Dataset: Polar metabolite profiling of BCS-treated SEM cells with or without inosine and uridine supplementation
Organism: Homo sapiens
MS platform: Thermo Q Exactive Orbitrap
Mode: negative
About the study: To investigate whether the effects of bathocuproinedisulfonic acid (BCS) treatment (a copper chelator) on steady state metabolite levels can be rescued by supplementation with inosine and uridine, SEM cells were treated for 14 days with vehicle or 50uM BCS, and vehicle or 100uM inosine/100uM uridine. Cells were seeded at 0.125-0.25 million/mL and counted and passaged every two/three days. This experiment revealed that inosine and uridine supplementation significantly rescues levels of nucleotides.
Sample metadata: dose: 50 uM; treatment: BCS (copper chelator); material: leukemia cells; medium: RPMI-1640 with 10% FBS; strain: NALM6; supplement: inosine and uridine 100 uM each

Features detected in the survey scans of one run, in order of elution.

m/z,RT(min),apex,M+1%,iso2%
333.046,13.92,2.6e5,-,-
359.062,13.92,3.6e4,-,-
127.041,13.92,3.4e4,-,-
173.112,13.94,5.8e4,-,-
370.202,13.94,5.6e4,-,-
155.948,13.94,3.7e4,-,-
281.249,13.94,3.2e4,-,-
315.036,13.96,8.7e4,-,-
445.183,13.96,4.0e4,-,-
135.021,13.96,3.7e4,-,-
209.082,13.96,3.6e4,-,-
91.040,13.96,3.3e4,-,-
251.094,13.96,2.9e4,-,-
139.053,13.96,2.9e4,-,-
178.061,13.98,2.2e5,-,-
174.103,13.98,1.4e5,-,-
211.061,13.98,6.8e4,-,-
128.000,13.98,6.6e4,-,-
213.085,13.98,6.1e4,-,-
531.336,13.98,4.2e4,-,-
695.442,13.98,3.5e4,-,-
183.114,14.00,1.1e6,-,-
195.087,14.00,5.8e5,8,-
369.198,14.00,4.8e5,-,-
138.095,14.00,1.7e5,-,-
235.079,14.00,1.6e5,-,-
391.180,14.00,9.5e4,-,-
379.206,14.00,8.6e4,-,-
301.050,14.00,7.2e4,-,-
293.063,14.00,5.1e4,-,-
365.009,14.00,4.2e4,-,-
175.036,14.00,3.8e4,-,-
166.052,14.00,3.7e4,-,-
357.224,14.00,3.6e4,-,-
228.000,14.00,3.4e4,-,-
619.297,14.00,3.3e4,-,-
229.062,14.00,3.3e4,-,-
184.026,14.00,2.9e4,-,-
355.055,14.00,2.8e4,-,-
156.079,14.02,2.5e5,-,-
347.216,14.02,1.5e5,-,-
293.053,14.02,1.3e5,-,-
521.327,14.02,1.1e5,-,-
565.293,14.02,5.6e4,-,-
182.110,14.02,5.6e4,-,-
188.021,14.02,4.6e4,-,-
189.041,14.02,3.9e4,-,-
385.172,14.02,3.8e4,-,-
413.162,14.02,3.7e4,-,-
330.980,14.02,3.4e4,-,-
641.279,14.02,2.6e4,-,-
543.309,14.03,3.3e4,-,-
341.073,14.03,3.2e4,-,-
124.005,14.03,3.2e4,-,-
210.984,14.03,2.9e4,-,-
559.949,14.03,2.6e4,-,-
208.987,14.05,8.2e4,-,-
197.980,14.05,4.8e4,-,-
537.978,14.05,4.0e4,-,-
151.053,14.05,3.4e4,-,-
271.473,14.05,3.1e4,-,-
102.020,14.05,2.9e4,-,-
226.182,14.07,2.6e4,-,-
276.932,14.07,2.6e4,-,-
226.997,14.09,4.1e5,-,-
231.063,14.09,5.3e4,-,-
280.982,14.09,3.6e4,-,-
271.081,14.09,2.9e4,-,-
562.972,14.11,8.0e4,-,-
273.942,14.11,4.7e4,-,-
236.005,14.11,3.8e4,-,-
371.062,14.11,3.2e4,-,-
207.016,14.13,2.5e5,-,-
391.033,14.13,2.0e5,-,-
394.938,14.13,1.6e5,-,-
258.985,14.13,1.6e5,-,-
276.987,14.13,1.4e5,-,-
210.973,14.13,1.1e5,-,-
274.950,14.13,9.8e4,-,-
356.976,14.13,9.5e4,-,-
229.987,14.13,9.4e4,-,-
569.078,14.13,7.4e4,-,-
174.964,14.13,7.2e4,-,-
394.986,14.13,5.8e4,-,-
175.087,14.13,5.5e4,-,-
203.021,14.13,4.9e4,-,-
394.755,14.13,4.7e4,-,-
398.957,14.13,4.6e4,-,-
196.977,14.13,3.9e4,-,-
211.002,14.13,3.1e4,-,-
221.083,14.13,3.1e4,-,-
224.057,14.13,2.9e4,-,-
151.041,14.13,2.9e4,-,-
269.212,14.13,2.6e4,-,-
442.932,14.15,1.2e5,-,-
206.031,14.15,3.8e4,-,-
277.056,14.17,2.4e5,11,-
253.077,14.17,3.4e4,-,-
150.003,14.17,3.1e4,-,-
205.095,14.19,6.7e4,-,-
